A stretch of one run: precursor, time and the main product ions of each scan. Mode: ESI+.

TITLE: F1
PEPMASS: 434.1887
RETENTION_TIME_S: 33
127.085	11
130.998	6
152.058	7
158.076	6
166.135	6
183.065	10
183.113	7
190.051	6
201.075	13
208.060	7
214.105	14
223.064	6
254.113	6
257.201	12
304.098	12
320.110	6
321.045	6
325.153	8
333.192	6
339.070	7
347.151	7
370.135	7
374.173	6
416.183	14
424.144	8
432.122	6
432.193	7
434.191	100
//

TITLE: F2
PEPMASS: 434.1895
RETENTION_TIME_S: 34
111.126	4
127.086	5
129.140	3
142.029	3
162.096	3
169.097	9
196.058	3
197.049	3
197.077	3
201.066	4
211.109	3
218.099	4
222.157	6
235.055	5
246.127	6
257.196	3
279.136	4
289.159	4
292.092	3
302.100	4
306.132	3
357.222	3
374.172	5
376.045	3
392.178	10
406.198	3
432.128	3
434.189	100
//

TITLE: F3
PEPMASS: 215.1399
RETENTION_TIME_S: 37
84.082	4
84.961	4
85.966	4
115.090	3
116.071	100
117.023	3
117.073	4
118.079	5
130.065	4
135.030	3
153.061	4
156.096	4
161.106	3
170.118	5
181.072	4
182.035	8
183.071	3
195.088	3
198.073	4
199.142	4
202.069	7
205.043	3
206.094	5
213.059	4
215.141	77
//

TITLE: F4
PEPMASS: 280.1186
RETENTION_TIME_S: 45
83.086	11
84.082	11
87.033	12
107.047	11
118.080	12
120.078	18
123.042	14
130.083	29
132.100	15
162.090	22
173.074	16
175.095	24
176.108	16
177.076	14
190.023	14
198.095	15
198.967	16
218.103	12
232.078	14
234.110	52
235.117	13
253.120	14
261.085	18
262.009	18
262.110	42
263.090	16
278.136	25
280.121	100
//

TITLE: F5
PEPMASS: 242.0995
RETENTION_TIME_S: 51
86.097	6
88.951	7
100.110	6
121.057	8
130.051	5
132.099	7
145.822	3
160.033	9
164.023	5
165.090	6
167.028	6
171.114	7
176.036	6
177.141	3
177.980	6
181.046	4
181.080	4
206.080	5
220.069	4
223.052	4
223.076	6
224.095	5
239.990	4
242.102	100
//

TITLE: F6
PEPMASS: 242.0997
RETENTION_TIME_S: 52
84.080	8
102.971	7
104.042	11
109.043	6
111.030	11
112.039	8
129.102	10
138.059	10
157.089	8
163.044	8
167.076	9
182.969	11
196.106	10
204.024	8
226.071	17
242.103	100
//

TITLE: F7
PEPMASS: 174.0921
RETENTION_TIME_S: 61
84.961	4
121.987	6
122.023	7
137.022	4
145.082	4
146.099	3
150.017	15
150.939	4
158.083	4
174.090	100
//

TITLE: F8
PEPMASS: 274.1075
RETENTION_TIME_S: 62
128.062	8
128.111	7
130.089	5
153.064	6
157.133	18
164.074	12
164.107	5
167.110	9
174.073	5
182.062	6
185.130	26
186.093	6
191.038	6
201.126	7
203.137	6
212.021	7
216.063	5
228.106	12
231.097	9
243.073	7
244.052	6
244.131	6
258.076	9
259.086	22
259.114	8
266.049	6
266.123	9
274.110	100
//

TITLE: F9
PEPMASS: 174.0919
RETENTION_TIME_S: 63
84.961	8
95.049	8
119.049	10
120.080	7
129.118	9
130.065	5
132.002	5
139.997	10
144.082	9
146.094	8
150.069	6
167.945	7
168.027	6
174.093	100
//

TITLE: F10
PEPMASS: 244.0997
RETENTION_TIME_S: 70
99.100	46
108.045	100
114.053	82
123.047	68
123.063	58
143.113	46
146.057	66
153.861	48
156.085	46
157.014	56
169.061	50
171.152	54
175.039	50
176.068	66
181.014	36
189.133	76
207.063	56
207.100	48
208.985	42
211.111	38
215.057	78
//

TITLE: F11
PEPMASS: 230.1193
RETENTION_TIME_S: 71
86.097	29
87.101	3
116.044	2
123.116	2
127.072	2
129.059	2
135.966	2
137.058	2
141.014	2
153.053	2
169.011	2
182.065	4
184.070	2
185.116	2
196.076	2
199.113	2
200.074	8
201.074	2
201.769	2
205.967	2
211.078	2
214.088	4
215.093	30
216.096	7
217.051	2
217.092	2
228.149	2
230.118	100
//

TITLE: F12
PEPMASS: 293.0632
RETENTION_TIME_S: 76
84.047	9
84.080	10
86.061	8
94.067	10
124.009	8
130.085	15
144.065	8
147.066	9
150.090	7
165.055	8
179.055	8
187.091	8
190.083	8
192.114	9
195.071	8
200.124	8
216.073	9
223.149	7
225.124	10
234.155	7
247.119	16
258.102	9
263.078	8
270.989	11
276.129	10
284.065	8
291.142	16
293.067	100
//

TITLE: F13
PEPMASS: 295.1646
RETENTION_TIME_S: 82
88.077	7
113.058	6
113.094	6
116.962	7
122.097	10
130.093	5
140.967	9
163.067	5
178.062	5
187.088	6
188.112	7
192.984	10
204.031	6
204.134	7
207.063	7
213.158	5
219.122	11
228.028	6
233.114	6
234.105	6
249.084	8
257.984	5
271.054	8
271.148	6
284.025	7
293.180	6
293.247	9
295.165	100
//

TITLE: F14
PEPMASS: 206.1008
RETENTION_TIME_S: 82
117.059	2
118.066	10
130.067	2
132.081	2
142.066	3
143.074	4
144.082	6
146.061	29
147.064	2
159.092	6
170.061	5
188.071	100
189.074	11
//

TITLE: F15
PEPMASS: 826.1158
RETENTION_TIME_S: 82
188.071	31
204.160	4
205.100	38
351.038	5
351.978	5
405.175	5
413.988	5
419.038	6
454.066	4
495.069	5
514.023	7
518.562	9
540.002	6
541.095	4
557.905	5
560.093	5
588.446	5
600.034	6
618.127	5
622.028	100
623.030	22
623.202	7
625.039	7
644.029	5
702.139	5
706.458	5
756.300	4
762.028	4
//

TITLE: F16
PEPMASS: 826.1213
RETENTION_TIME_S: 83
118.065	4
146.061	5
183.070	4
188.074	23
205.097	40
207.103	4
250.916	11
274.942	4
287.949	6
322.138	4
343.137	4
351.961	5
354.944	4
393.977	4
394.992	7
403.023	5
475.995	4
494.004	5
523.160	4
535.519	4
558.014	5
565.036	4
600.023	4
622.034	100
623.033	11
718.506	4
737.002	4
805.082	5
//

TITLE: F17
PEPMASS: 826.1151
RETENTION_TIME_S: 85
117.065	5
124.006	4
133.085	4
146.062	12
188.069	14
189.076	4
205.098	22
274.067	3
309.928	4
343.033	5
395.980	4
413.978	4
440.066	4
461.027	4
483.016	5
491.111	3
533.541	4
557.583	4
593.199	4
621.676	4
621.944	5
622.029	100
623.039	16
629.067	6
652.099	7
681.048	4
726.704	4
749.704	4
//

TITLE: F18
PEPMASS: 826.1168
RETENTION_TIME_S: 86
146.062	7
188.072	18
205.101	35
205.191	6
205.218	6
206.097	7
207.108	5
269.066	5
274.870	5
277.079	6
329.955	4
334.946	4
341.151	4
357.190	6
374.062	4
383.101	4
397.067	5
477.985	5
510.865	6
522.284	6
539.988	6
540.026	7
604.438	4
607.499	4
620.162	5
622.033	100
623.035	11
673.640	5
//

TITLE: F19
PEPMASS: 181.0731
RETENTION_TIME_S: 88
115.055	8
123.996	13
124.052	36
138.992	6
147.115	9
149.117	13
153.052	10
181.074	100
//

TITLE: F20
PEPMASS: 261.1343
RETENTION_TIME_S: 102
84.046	5
86.095	19
87.048	4
129.102	8
130.051	7
130.108	4
131.057	5
132.101	28
137.077	5
141.105	5
146.083	4
174.018	4
183.103	6
192.102	7
198.118	12
199.077	4
204.107	5
205.017	6
208.080	5
209.114	5
214.031	6
215.055	4
217.038	4
227.088	4
243.168	7
251.979	6
257.049	6
261.131	100
//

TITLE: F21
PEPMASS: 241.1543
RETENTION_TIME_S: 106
83.083	4
89.060	100
90.064	45
116.973	2
126.089	3
129.104	4
133.084	46
134.090	24
135.076	4
135.098	2
144.108	5
152.102	4
173.049	5
177.102	6
178.059	4
178.116	14
194.058	4
195.111	8
197.124	3
213.009	6
223.059	3
223.093	3
223.902	3
224.113	3
231.007	5
232.070	3
239.150	8
//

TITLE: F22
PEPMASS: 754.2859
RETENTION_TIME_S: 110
98.059	9
126.058	30
138.055	63
156.083	15
168.064	27
186.078	26
204.084	14
269.131	9
276.107	100
307.078	9
318.102	9
326.000	8
328.177	9
414.122	9
479.138	11
479.188	82
480.192	14
491.004	12
516.144	12
574.098	9
575.100	9
604.210	9
605.686	10
695.990	9
716.136	10
733.288	9
752.297	13
754.291	17
//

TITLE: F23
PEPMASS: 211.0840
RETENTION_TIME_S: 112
84.081	8
96.046	14
115.079	5
136.042	7
139.039	5
147.115	6
151.036	4
153.056	4
158.022	6
165.068	12
180.059	5
182.957	6
186.127	6
192.145	6
194.087	5
195.124	10
196.055	7
201.978	6
209.120	7
211.084	100
//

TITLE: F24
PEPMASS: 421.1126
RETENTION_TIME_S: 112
91.056	8
102.057	7
121.989	7
135.121	8
170.094	9
176.090	9
195.007	9
205.097	8
222.051	7
227.067	9
241.111	7
246.129	7
249.161	9
259.152	9
291.061	7
309.071	9
314.205	7
316.099	7
347.043	7
361.147	9
373.208	7
381.015	8
402.199	15
403.205	9
404.137	8
419.204	10
419.247	7
421.112	100
//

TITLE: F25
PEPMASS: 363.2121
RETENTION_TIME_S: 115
121.125	11
126.058	11
136.084	14
163.030	12
166.083	13
181.097	18
186.115	26
187.110	11
200.128	100
201.136	11
217.080	11
218.138	41
230.071	14
243.158	11
245.145	11
278.102	11
287.141	20
288.147	15
307.171	16
309.179	61
325.177	32
327.193	58
328.193	18
334.068	14
343.175	12
345.215	24
361.197	21
363.216	26
//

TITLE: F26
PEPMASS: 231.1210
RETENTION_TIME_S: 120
84.082	17
93.075	9
107.053	7
115.085	10
148.030	8
153.009	7
156.078	10
156.111	10
164.059	10
168.112	5
172.080	6
184.075	8
185.060	9
186.091	9
187.016	11
188.040	7
189.082	7
195.069	9
204.106	5
212.112	6
228.938	11
231.120	100
//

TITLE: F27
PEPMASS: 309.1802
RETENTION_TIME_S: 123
84.080	16
89.059	6
120.081	7
121.052	7
123.116	7
129.062	7
135.054	7
145.062	6
151.122	7
162.057	13
166.140	6
180.105	7
193.038	6
207.064	6
217.114	7
233.018	10
243.167	7
254.015	6
255.051	8
255.162	7
258.065	7
280.048	6
280.164	6
288.129	7
289.155	7
307.128	14
307.169	13
309.181	100
//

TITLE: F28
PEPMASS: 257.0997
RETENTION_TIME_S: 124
105.075	7
123.044	8
128.043	11
132.045	10
133.087	16
138.026	8
142.057	8
151.095	6
164.105	8
167.083	7
168.065	9
177.131	8
183.091	7
196.075	6
197.133	6
198.083	17
205.034	8
212.101	15
213.118	17
214.103	7
220.105	8
229.150	7
238.103	18
249.141	19
254.104	9
255.067	7
257.103	100
//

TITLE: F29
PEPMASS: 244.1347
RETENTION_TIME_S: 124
83.021	8
84.085	11
91.054	6
110.066	5
131.045	9
133.080	8
143.095	10
149.059	9
149.105	7
159.069	9
163.126	9
184.075	7
185.031	5
186.094	15
191.023	6
193.999	7
197.071	7
200.075	7
203.897	5
214.085	22
219.007	7
221.087	7
222.039	8
226.101	7
228.141	6
229.111	28
230.110	9
244.135	100
//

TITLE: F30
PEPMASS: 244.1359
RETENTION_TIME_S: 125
79.055	11
84.082	10
86.083	12
86.096	11
121.071	9
125.098	9
130.099	8
150.033	10
151.127	11
157.067	16
170.066	11
180.070	9
181.047	10
182.018	9
183.056	19
184.101	9
194.105	12
200.136	9
213.108	8
214.088	29
215.059	15
215.086	13
225.130	13
226.116	9
228.060	11
229.113	53
234.057	10
244.135	100
//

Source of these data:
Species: Homo sapiens
Mass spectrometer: maXis impact HD
Extract: 90% ethanol-water
Material: stool (fecal swab)
Method: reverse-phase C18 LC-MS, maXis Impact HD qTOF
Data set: American Gut Phase 1 - Metabolomics
